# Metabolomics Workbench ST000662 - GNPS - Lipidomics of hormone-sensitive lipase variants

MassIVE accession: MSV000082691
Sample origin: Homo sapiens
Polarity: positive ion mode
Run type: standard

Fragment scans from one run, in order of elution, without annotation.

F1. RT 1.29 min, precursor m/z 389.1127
116.9687 = 33
134.9787 = 4
149.0449 = 5
195.0361 = 100
207.0322 = 21
223.0632 = 20
281.0513 = 15
297.0819 = 8
371.0539 = 18

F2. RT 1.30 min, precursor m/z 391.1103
116.9689 = 13
149.0237 = 100
195.0363 = 28
196.0410 = 14
207.0311 = 31
208.0339 = 16
209.0290 = 41
223.0656 = 31
225.0621 = 55
269.9763 = 23
281.0519 = 16
283.0504 = 64
299.0803 = 40
391.1109 = 13

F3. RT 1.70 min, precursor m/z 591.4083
59.0632 = 12
184.0731 = 7
533.3494 = 100
591.4024 = 50

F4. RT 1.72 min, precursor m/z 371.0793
59.0638 = 10
116.9681 = 58
129.0561 = 5
134.9778 = 6
159.0142 = 4
184.8552 = 5
195.0357 = 100
232.9818 = 5
252.9824 = 12
268.9515 = 13
268.9795 = 7
310.9959 = 13
329.0081 = 34
353.0469 = 12

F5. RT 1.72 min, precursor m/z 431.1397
116.9684 = 22
195.0363 = 69
237.0829 = 100
268.9782 = 43
286.9886 = 11
329.0362 = 5

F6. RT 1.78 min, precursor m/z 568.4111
184.0734 = 46
510.3558 = 100
568.4070 = 12

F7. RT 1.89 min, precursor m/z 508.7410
184.0768 = 100
313.9845 = 62
386.9654 = 28
388.9951 = 21
402.9710 = 42
446.9718 = 7
448.9747 = 41
449.0040 = 48
492.3490 = 58

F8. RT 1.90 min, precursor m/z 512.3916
86.0986 = 6
104.1085 = 26
105.1118 = 11
125.0005 = 6
184.0742 = 100
185.0770 = 47
186.0784 = 37
329.2957 = 5
494.3517 = 61
510.7457 = 7

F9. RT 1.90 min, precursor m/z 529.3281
104.1087 = 13
162.9471 = 3
184.0733 = 2
240.0992 = 2
327.2901 = 4
433.2042 = 2
445.2041 = 4
489.2273 = 2
492.2766 = 3
492.3454 = 15
493.3490 = 2
499.7930 = 6
500.2960 = 2
529.3302 = 100

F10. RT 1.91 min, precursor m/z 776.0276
104.1083 = 13
184.0732 = 11
473.2643 = 22
492.3444 = 13
510.3553 = 80
511.3550 = 8
532.3373 = 100
533.3416 = 14
716.2789 = 7

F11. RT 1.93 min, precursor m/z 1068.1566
473.2669 = 4
532.3378 = 31
533.3413 = 11
1038.6769 = 4
1039.1732 = 3
1041.6853 = 6
1042.6837 = 3
1043.6494 = 2
1068.1589 = 100

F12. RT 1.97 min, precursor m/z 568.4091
104.1086 = 4
184.0737 = 16
492.3448 = 10
510.3553 = 100
568.4088 = 11

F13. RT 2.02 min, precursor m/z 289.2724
57.0734 = 67
71.0881 = 42
85.1029 = 39
89.0624 = 33
107.0735 = 67
135.1196 = 35
191.1805 = 68
268.9746 = 21
268.9816 = 24
270.9744 = 19
270.9908 = 17
280.9570 = 36
282.9576 = 14
289.2735 = 100

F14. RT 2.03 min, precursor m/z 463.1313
149.0448 = 10
207.0327 = 39
223.0640 = 65
265.0201 = 8
267.0001 = 13
281.0519 = 100
297.0833 = 39
299.0617 = 5
341.0186 = 5
355.0703 = 30
371.1021 = 27
429.0905 = 4
445.1209 = 8
463.1322 = 12

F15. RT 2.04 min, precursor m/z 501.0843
207.0317 = 11
223.0648 = 6
225.0437 = 3
265.0165 = 3
266.9983 = 3
281.0525 = 11
326.9657 = 3
353.0361 = 2
396.9351 = 3
412.9643 = 2
440.9424 = 2
441.1379 = 2
484.3591 = 6
501.0852 = 100

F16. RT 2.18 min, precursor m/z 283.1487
96.9522 = 8
114.9621 = 100
171.0235 = 27
227.0866 = 23
241.1544 = 5
283.1503 = 40

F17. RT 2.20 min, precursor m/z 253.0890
59.0643 = 46
116.9688 = 84
134.9792 = 7
195.0368 = 100
253.0901 = 12

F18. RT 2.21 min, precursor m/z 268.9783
59.0645 = 3
116.9720 = 3
126.0171 = 2
153.1078 = 2
168.1013 = 2
180.9432 = 12
208.9783 = 2
211.1130 = 2
211.1613 = 2
224.9176 = 22
227.1357 = 2
250.9630 = 3
252.9482 = 17
268.9790 = 100

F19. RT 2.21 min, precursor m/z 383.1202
252.9478 = 5
252.9838 = 24
268.9788 = 100
270.9938 = 7
280.9545 = 38
341.0730 = 13
383.1185 = 17

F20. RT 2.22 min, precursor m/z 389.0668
116.9688 = 34
134.9785 = 4
195.0364 = 100
371.0553 = 20
389.0666 = 7

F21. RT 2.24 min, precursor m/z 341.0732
59.0648 = 6
192.9794 = 6
214.9534 = 11
224.9155 = 7
236.9501 = 11
252.9472 = 11
252.9837 = 40
254.9611 = 8
268.9784 = 100
270.9705 = 8
270.9897 = 5
280.9525 = 67
323.0631 = 4

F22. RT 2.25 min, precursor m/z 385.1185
59.0643 = 10
252.9836 = 13
254.9453 = 5
254.9805 = 26
256.9604 = 6
268.9774 = 13
269.9782 = 14
270.9756 = 100
272.9930 = 7
281.9536 = 5
282.9510 = 35
312.9884 = 9
343.0703 = 14
385.1198 = 23

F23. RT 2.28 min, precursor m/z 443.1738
252.9837 = 46
254.9630 = 10
268.9783 = 100
270.9951 = 13
280.9523 = 24
323.0605 = 11
326.9660 = 7
341.0719 = 35
383.1199 = 56
425.1701 = 5
443.1749 = 9

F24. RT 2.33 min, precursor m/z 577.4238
69.0473 = 4
130.1589 = 3
354.2527 = 43
380.2334 = 7
509.3838 = 30
577.4205 = 100

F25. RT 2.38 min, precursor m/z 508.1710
326.9661 = 100
328.9814 = 13
344.9764 = 12
346.9914 = 8
371.0277 = 8
386.9682 = 6
389.0389 = 7
431.0856 = 11
508.1688 = 6

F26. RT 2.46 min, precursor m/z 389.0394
116.9685 = 32
134.9787 = 5
195.0363 = 100
326.9664 = 7
371.0545 = 18

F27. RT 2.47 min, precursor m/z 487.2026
97.1023 = 41
195.0358 = 9
232.9841 = 26
252.9877 = 8
268.9788 = 97
270.9931 = 20
286.9895 = 16
289.0018 = 9
313.0410 = 11
324.9086 = 20
373.0970 = 15
427.0105 = 100
469.1880 = 22
487.2054 = 46

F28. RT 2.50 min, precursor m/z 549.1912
59.0633 = 53
195.0355 = 22
326.9644 = 8
386.9317 = 5
386.9655 = 6
400.9897 = 7
402.9678 = 14
460.9511 = 11
488.9641 = 9
489.0417 = 10
489.2408 = 5
490.9542 = 7
532.2590 = 6
549.1984 = 100

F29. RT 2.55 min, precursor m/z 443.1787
111.1177 = 11
129.1284 = 6
252.9832 = 24
254.9629 = 5
268.9786 = 100
270.9942 = 39
273.0101 = 10
280.9539 = 15
315.0580 = 26
326.9708 = 5
383.0674 = 4
443.1781 = 9

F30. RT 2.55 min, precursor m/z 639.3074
195.0359 = 3
337.0235 = 2
338.0299 = 2
395.0920 = 3
470.1214 = 3
471.1141 = 3
526.1762 = 6
527.1823 = 11
582.2437 = 9
583.2486 = 38
639.3118 = 100

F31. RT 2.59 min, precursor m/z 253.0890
59.0638 = 45
116.9685 = 84
134.9784 = 7
195.0363 = 100
253.0894 = 10

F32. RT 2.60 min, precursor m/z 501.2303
59.0634 = 46
59.0760 = 10
195.0326 = 11
268.9795 = 83
280.9524 = 10
326.9646 = 24
339.0425 = 8
357.0682 = 22
358.9549 = 12
371.0828 = 8
399.1021 = 15
441.1567 = 35
456.9203 = 12
501.2279 = 100

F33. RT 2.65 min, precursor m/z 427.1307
73.0492 = 6
310.9716 = 11
312.9876 = 100
326.9652 = 5
427.1275 = 23

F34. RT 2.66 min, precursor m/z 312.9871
59.0649 = 5
73.0501 = 12
91.0564 = 59
119.0911 = 8
149.0238 = 76
205.0886 = 15
212.1317 = 6
255.1496 = 5
268.9782 = 6
271.9430 = 8
280.9503 = 5
296.2253 = 4
310.9696 = 13
312.9887 = 100

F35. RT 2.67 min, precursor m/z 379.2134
57.0768 = 10
101.0602 = 11
143.1545 = 25
149.0226 = 100
196.9439 = 12
214.9541 = 43
217.0174 = 9
236.1379 = 15
256.9665 = 17
257.0016 = 22
258.9597 = 8
295.2175 = 8
337.1652 = 9
364.2028 = 12

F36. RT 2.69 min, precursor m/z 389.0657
116.9685 = 33
134.9786 = 5
195.0360 = 100
371.0541 = 19
389.0646 = 7

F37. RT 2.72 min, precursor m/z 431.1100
116.9685 = 20
134.9789 = 4
195.0358 = 66
237.0828 = 100
268.9781 = 5
314.9837 = 6
326.9664 = 7
328.9648 = 11
386.9717 = 4
431.1093 = 12

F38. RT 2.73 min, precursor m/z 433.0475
116.9682 = 6
195.0350 = 19
239.0003 = 6
269.9793 = 5
290.0048 = 5
312.9515 = 8
312.9834 = 5
326.9654 = 43
328.9721 = 7
370.9373 = 24
372.9457 = 5
372.9908 = 25
386.9693 = 100
433.0524 = 5

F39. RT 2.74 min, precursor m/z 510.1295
184.0732 = 6
312.9508 = 5
326.9669 = 5
370.9385 = 7
372.9897 = 27
386.9694 = 100
433.0475 = 10
493.1045 = 4
510.1317 = 6

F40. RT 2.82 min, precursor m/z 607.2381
59.0640 = 33
195.0357 = 11
217.0182 = 14
327.9641 = 5
371.0551 = 11
402.9591 = 4
413.2668 = 10
495.2685 = 3
524.9713 = 5
547.0624 = 3
547.1251 = 3
547.1713 = 3
589.0580 = 4
607.2379 = 100

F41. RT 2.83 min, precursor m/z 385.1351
59.0647 = 25
207.0343 = 26
250.9682 = 14
252.9810 = 47
266.9990 = 100
268.9771 = 96
280.9528 = 39
281.0090 = 19
301.0422 = 37
312.9880 = 38
314.9878 = 51
326.9672 = 60
368.2779 = 18
385.1370 = 49

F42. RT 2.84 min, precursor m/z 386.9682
116.9682 = 5
193.0221 = 5
195.0347 = 13
266.9550 = 6
270.9808 = 5
312.9448 = 8
312.9870 = 5
326.9646 = 44
327.0815 = 9
344.9762 = 7
369.0382 = 9
370.9367 = 21
384.9536 = 5
386.9691 = 100

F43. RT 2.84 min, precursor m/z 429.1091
116.9702 = 8
165.0900 = 12
193.0202 = 5
195.0355 = 27
235.0687 = 6
235.1813 = 9
254.9836 = 7
295.1949 = 6
312.9471 = 6
312.9870 = 43
326.9650 = 100
329.0085 = 5
371.0542 = 55
387.0592 = 10

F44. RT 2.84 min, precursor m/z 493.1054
312.9483 = 8
326.9687 = 11
370.9390 = 13
372.9899 = 19
386.9698 = 100
391.0029 = 6
433.0446 = 6
493.0991 = 11

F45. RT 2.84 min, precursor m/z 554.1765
207.0324 = 13
223.0641 = 38
266.9997 = 26
281.0518 = 29
297.0827 = 9
341.0182 = 5
355.0714 = 86
371.1023 = 100
519.1394 = 6
537.1494 = 10
554.1771 = 20

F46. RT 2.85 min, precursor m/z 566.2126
195.0363 = 14
326.9665 = 100
344.9780 = 54
362.9887 = 13
371.0538 = 19
372.0590 = 39
386.9689 = 13
387.0226 = 11
402.9654 = 9
405.0350 = 8
429.0719 = 13
447.0839 = 14
489.1295 = 25
566.2161 = 15

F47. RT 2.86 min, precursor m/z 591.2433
59.0636 = 58
326.9671 = 11
427.0117 = 16
448.9985 = 11
470.8375 = 9
530.9808 = 28
531.0103 = 16
531.2669 = 7
533.3365 = 16
550.1601 = 7
554.0156 = 10
573.1899 = 20
574.4081 = 17
591.2422 = 100

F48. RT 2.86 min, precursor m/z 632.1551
312.9862 = 15
372.9612 = 13
386.9734 = 94
446.9405 = 12
446.9714 = 100
460.9495 = 16
493.0009 = 87
495.0145 = 19
570.2015 = 14
570.8401 = 11
573.1579 = 13
596.9351 = 32
597.1163 = 14
615.1470 = 13

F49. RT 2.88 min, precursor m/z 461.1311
195.0357 = 16
312.9509 = 11
312.9875 = 19
326.9667 = 100
328.9660 = 21
340.9845 = 8
341.0261 = 8
344.9789 = 10
370.9378 = 7
386.9704 = 48
388.9691 = 15
400.9843 = 47
419.0862 = 8
461.1333 = 11

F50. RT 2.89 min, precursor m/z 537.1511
73.0491 = 5
207.0311 = 8
223.0638 = 23
266.9992 = 29
281.0511 = 24
297.0824 = 5
326.9651 = 6
327.9656 = 8
341.0186 = 4
355.0696 = 88
371.1016 = 100
519.1390 = 7
537.1520 = 6

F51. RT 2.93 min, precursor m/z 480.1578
207.0330 = 10
266.9982 = 12
281.0518 = 34
286.3106 = 36
314.9876 = 13
326.9651 = 31
327.9673 = 9
328.9641 = 54
355.0712 = 100
400.9863 = 10
401.0248 = 21
461.9507 = 10
463.1384 = 7
480.1556 = 10

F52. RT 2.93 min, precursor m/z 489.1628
97.1029 = 18
237.0811 = 6
269.9759 = 5
270.9947 = 5
312.9867 = 21
326.9656 = 100
328.9773 = 12
341.0175 = 6
344.9772 = 17
405.0318 = 6
412.1450 = 5
429.0168 = 5
472.2071 = 5
489.1651 = 18

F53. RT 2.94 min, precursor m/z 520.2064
281.0525 = 11
282.0525 = 14
312.9875 = 62
326.9662 = 100
328.9815 = 5
344.9755 = 7
383.0651 = 28
401.0752 = 7
443.1230 = 35
485.1704 = 21
503.1819 = 8
504.1071 = 6
520.2063 = 6

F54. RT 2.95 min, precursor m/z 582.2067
281.0551 = 2
355.0702 = 4
371.1010 = 13
386.9670 = 11
400.9881 = 3
402.9658 = 13
420.9714 = 2
460.9543 = 6
463.0258 = 2
481.2145 = 2
520.1663 = 3
523.0989 = 2
565.1323 = 5
582.2088 = 100

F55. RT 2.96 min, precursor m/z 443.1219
309.2101 = 41
312.9870 = 47
326.9659 = 100
328.9814 = 4
344.9806 = 5
383.0648 = 14
383.2497 = 5
401.0777 = 8
443.1215 = 17

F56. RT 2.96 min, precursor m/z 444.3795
59.0641 = 42
309.2100 = 14
310.2133 = 35
311.9699 = 9
312.9862 = 14
313.9867 = 42
326.9662 = 36
327.9662 = 100
329.9861 = 6
345.9764 = 15
384.0702 = 12
384.2445 = 7
402.0721 = 11
444.3820 = 55

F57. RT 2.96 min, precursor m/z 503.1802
59.0640 = 11
270.9713 = 8
281.0514 = 8
309.2114 = 62
312.9861 = 58
326.9648 = 100
328.9592 = 9
383.0668 = 23
383.2490 = 12
386.9639 = 7
401.0757 = 13
443.1228 = 35
443.2687 = 81
485.1744 = 10

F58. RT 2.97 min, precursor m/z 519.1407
147.0658 = 21
221.0842 = 17
269.9742 = 19
281.0518 = 100
290.0022 = 17
312.9553 = 17
326.9665 = 78
386.9684 = 73
402.9645 = 15
414.9901 = 15
459.0626 = 21
502.2294 = 19
503.1024 = 24
519.1474 = 22

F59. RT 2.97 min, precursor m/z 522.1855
314.9839 = 26
326.9661 = 100
327.9661 = 7
328.9672 = 49
344.9770 = 14
346.9921 = 16
385.0648 = 16
386.9685 = 6
389.0389 = 12
445.1207 = 19
449.0968 = 14
487.1713 = 8
505.1699 = 9
522.1882 = 10

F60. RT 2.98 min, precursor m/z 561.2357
59.0644 = 42
195.0360 = 3
217.0174 = 28
268.9784 = 3
358.0745 = 4
427.0102 = 2
451.1606 = 3
479.1767 = 2
501.1176 = 3
501.1636 = 9
523.9391 = 3
526.8913 = 3
541.2377 = 7
561.2328 = 100

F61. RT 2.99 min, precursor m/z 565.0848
195.0356 = 25
310.9969 = 5
329.0070 = 14
371.0549 = 100
565.0835 = 10

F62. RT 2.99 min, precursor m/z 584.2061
195.0362 = 31
196.0388 = 14
371.0551 = 14
372.0598 = 27
389.0669 = 7
390.0699 = 11
404.9607 = 13
446.9717 = 32
460.9526 = 100
507.0310 = 10
507.0541 = 5
520.9602 = 5
566.0912 = 6
584.2061 = 13

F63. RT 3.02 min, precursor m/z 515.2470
59.0635 = 45
195.0367 = 7
268.9791 = 19
269.9768 = 4
285.0105 = 9
326.9618 = 6
348.9701 = 4
381.0915 = 5
386.9728 = 4
387.9680 = 4
389.9675 = 6
435.9914 = 6
455.1794 = 6
515.2459 = 100

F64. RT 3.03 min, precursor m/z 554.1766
207.0320 = 9
223.0635 = 27
266.9996 = 22
281.0523 = 22
297.0818 = 6
355.0696 = 70
371.1015 = 100
386.9691 = 5
537.1495 = 7
554.1743 = 21

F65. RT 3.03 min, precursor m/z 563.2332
59.0637 = 46
195.0366 = 51
217.0189 = 23
351.0211 = 15
369.0357 = 32
371.0559 = 48
386.9669 = 30
388.9580 = 19
402.9735 = 20
429.1667 = 23
503.0990 = 16
503.2012 = 25
515.1771 = 18
563.2249 = 100

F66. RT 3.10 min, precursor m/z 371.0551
59.0647 = 4
116.9684 = 39
129.0545 = 5
134.9780 = 4
195.0359 = 95
267.0018 = 4
268.9505 = 10
310.9961 = 12
329.0076 = 29
353.0441 = 9
355.0709 = 6
371.0534 = 100

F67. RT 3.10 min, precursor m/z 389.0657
116.9687 = 31
134.9786 = 5
195.0363 = 100
371.0544 = 18
389.0641 = 7

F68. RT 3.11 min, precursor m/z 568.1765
386.9693 = 100
388.9838 = 10
402.9635 = 19
431.0323 = 12
446.9732 = 8
449.0427 = 5
491.0887 = 11
568.1725 = 9

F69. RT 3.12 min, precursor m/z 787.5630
309.2097 = 25
383.2467 = 11
401.2574 = 6
443.2680 = 100
635.4930 = 9
653.5019 = 10
727.5386 = 39
787.5602 = 93

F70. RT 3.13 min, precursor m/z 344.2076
59.0679 = 5
89.0618 = 5
133.0899 = 6
172.1723 = 9
215.0264 = 7
228.0966 = 7
269.9841 = 6
286.3095 = 7
291.1935 = 4
326.9645 = 21
327.0764 = 100
327.2017 = 6
327.2862 = 10
342.0163 = 6

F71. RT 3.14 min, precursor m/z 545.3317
140.9876 = 5
201.0442 = 100
219.0566 = 7
309.2109 = 10
351.3090 = 20
485.1963 = 6
485.2854 = 8
545.3358 = 90

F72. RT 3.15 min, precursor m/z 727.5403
309.2122 = 28
327.2226 = 3
367.2831 = 2
383.2468 = 7
401.2594 = 23
443.2686 = 2
475.2935 = 5
555.3929 = 4
555.8805 = 2
579.4781 = 1
635.4950 = 24
653.5027 = 30
667.5203 = 16
727.5386 = 100

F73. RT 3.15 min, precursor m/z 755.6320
59.0644 = 15
195.0374 = 3
217.0178 = 14
309.2090 = 12
401.2577 = 5
411.0498 = 23
561.3166 = 4
663.5870 = 5
695.3156 = 8
695.4224 = 6
755.6331 = 100

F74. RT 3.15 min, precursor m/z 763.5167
309.2109 = 17
327.2226 = 2
383.2469 = 10
401.2589 = 9
419.2249 = 8
475.2919 = 2
569.2954 = 2
579.4699 = 1
635.4940 = 14
653.5036 = 18
690.4594 = 2
727.5410 = 30
763.5144 = 100

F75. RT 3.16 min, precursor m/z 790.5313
309.2122 = 14
383.2464 = 6
445.2768 = 4
446.2437 = 62
605.5497 = 5
653.5097 = 3
727.5450 = 5
790.5360 = 100

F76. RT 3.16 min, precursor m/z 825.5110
481.1786 = 3
481.2141 = 15
499.2256 = 1
616.1984 = 1
631.1685 = 3
632.1719 = 3
632.1862 = 2
677.4335 = 5
691.4476 = 1
751.4703 = 11
765.4796 = 2
765.5023 = 5
822.8870 = 2
825.5057 = 100

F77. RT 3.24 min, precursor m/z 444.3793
59.0641 = 70
309.2112 = 15
310.2145 = 51
313.9871 = 4
327.9672 = 9
328.2244 = 5
329.9653 = 5
384.2485 = 5
427.3091 = 5
444.3818 = 100

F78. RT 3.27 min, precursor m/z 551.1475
326.9647 = 5
327.9669 = 9
386.9315 = 4
386.9688 = 100
388.9831 = 7
402.9635 = 16
431.0294 = 12
449.0401 = 4
468.3754 = 9
551.1457 = 10

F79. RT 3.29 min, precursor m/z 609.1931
59.0635 = 39
326.9680 = 13
327.9690 = 17
363.9893 = 7
386.9678 = 9
415.2107 = 8
460.9504 = 12
490.1304 = 7
532.1895 = 5
546.9086 = 6
547.0112 = 5
548.9548 = 13
549.3130 = 4
609.2021 = 100

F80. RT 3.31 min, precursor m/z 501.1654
326.9662 = 100
328.9825 = 5
344.9775 = 5
399.0620 = 12
441.1072 = 13
501.1598 = 7

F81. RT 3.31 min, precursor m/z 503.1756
111.1185 = 7
312.9868 = 68
315.0027 = 11
326.9661 = 100
327.9699 = 4
328.9638 = 37
344.9772 = 6
357.0516 = 9
375.0603 = 23
386.9701 = 7
401.0593 = 5
443.1026 = 6
443.2708 = 4
468.3802 = 5

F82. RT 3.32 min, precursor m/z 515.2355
111.1180 = 4
252.9843 = 5
268.9781 = 100
270.9943 = 39
280.9542 = 4
286.9903 = 11
289.0050 = 14
313.0413 = 14
331.0518 = 34
515.2374 = 9

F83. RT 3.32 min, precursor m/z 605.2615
59.0637 = 37
217.0168 = 65
268.9854 = 10
326.9659 = 9
327.9610 = 11
411.0488 = 83
433.9967 = 4
449.9749 = 4
460.9404 = 7
498.9650 = 9
545.0871 = 50
587.0460 = 18
605.2585 = 100

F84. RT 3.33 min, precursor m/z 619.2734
59.0646 = 29
195.0380 = 7
386.9738 = 3
463.9465 = 6
501.1415 = 5
501.1715 = 4
521.9553 = 5
537.2188 = 6
558.9822 = 5
559.0814 = 3
559.1477 = 9
560.1766 = 4
597.9332 = 15
619.2761 = 100

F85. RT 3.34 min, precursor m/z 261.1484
98.9759 = 100
99.9797 = 32
140.0010 = 18
141.0061 = 28
158.9983 = 13
159.0331 = 23
160.0027 = 18
160.0364 = 32
201.0430 = 34
201.0606 = 13
219.0736 = 17
220.0611 = 14
242.9862 = 21
244.1337 = 16

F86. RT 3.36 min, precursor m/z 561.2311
59.0642 = 45
268.9785 = 4
269.9774 = 7
271.9970 = 5
326.9668 = 27
332.0480 = 7
386.9673 = 9
399.0595 = 5
417.0666 = 5
441.1077 = 6
500.9993 = 4
501.1255 = 5
501.1741 = 6
561.2300 = 100

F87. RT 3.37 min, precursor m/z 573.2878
59.0639 = 34
195.0364 = 18
326.9719 = 4
328.9655 = 4
375.9488 = 3
387.9701 = 6
388.9685 = 3
389.9666 = 5
390.9729 = 5
391.9657 = 4
426.3281 = 3
435.9893 = 8
449.9691 = 8
573.2867 = 100

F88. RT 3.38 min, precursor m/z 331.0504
236.9519 = 4
252.9468 = 7
252.9835 = 26
254.9625 = 8
268.9784 = 100
270.9938 = 21
273.0147 = 14
280.9524 = 43
289.0037 = 13
326.9658 = 12
328.9639 = 12

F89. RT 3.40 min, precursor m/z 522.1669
179.0006 = 21
249.0794 = 26
298.9346 = 34
312.9498 = 80
326.9660 = 67
328.9684 = 9
372.9902 = 100
401.0226 = 15
401.9910 = 7
443.0682 = 31
445.0843 = 50
461.9519 = 12
487.1286 = 15
522.1672 = 18

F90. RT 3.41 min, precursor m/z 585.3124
116.9684 = 10
195.0354 = 100
447.9759 = 6
461.9520 = 15
568.0876 = 5
585.3113 = 13

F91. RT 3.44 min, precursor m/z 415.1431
252.9835 = 14
254.9659 = 8
256.9652 = 7
268.9786 = 100
270.9951 = 43
280.9533 = 11
289.0046 = 22
295.0113 = 4
313.0403 = 14
326.9689 = 15
331.0504 = 7
355.0790 = 19
386.9713 = 4
415.1471 = 7
